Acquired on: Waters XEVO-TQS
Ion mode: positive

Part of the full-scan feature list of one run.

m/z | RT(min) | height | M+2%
200.381 | 23.66 | 4.9e6 | -
305.244 | 23.66 | 4.8e6 | -
305.180 | 23.71 | 4.5e6 | -
207.167 | 23.71 | 4.1e6 | -
253.133 | 23.77 | 4.5e6 | -
176.822 | 23.87 | 4.8e6 | -
307.293 | 23.87 | 4.7e6 | -
252.749 | 23.87 | 4.7e6 | -
165.618 | 23.87 | 4.5e6 | -
158.832 | 23.92 | 4.9e6 | -
163.825 | 23.92 | 3.6e6 | -
168.115 | 23.98 | 4.4e6 | -
304.796 | 23.98 | 4.0e6 | -
303.964 | 23.98 | 4.0e6 | -
184.696 | 24.03 | 4.8e6 | -
167.987 | 24.08 | 4.5e6 | -
161.841 | 24.08 | 4.1e6 | -
252.813 | 24.19 | 4.7e6 | -
211.969 | 24.19 | 4.3e6 | -
210.048 | 24.19 | 3.8e6 | -
168.179 | 24.19 | 3.8e6 | -
304.860 | 24.24 | 3.8e6 | -
252.685 | 24.24 | 3.5e6 | -
187.193 | 24.40 | 4.4e6 | -
161.905 | 24.50 | 4.4e6 | -
360.234 | 24.50 | 3.5e6 | -
252.749 | 24.56 | 4.1e6 | -
202.494 | 24.56 | 4.0e6 | -
163.697 | 24.61 | 3.8e6 | -
345.766 | 24.61 | 3.5e6 | -
333.539 | 24.66 | 4.8e6 | -
346.214 | 24.66 | 4.1e6 | -
304.988 | 24.72 | 4.1e6 | -
309.661 | 24.77 | 4.6e6 | -
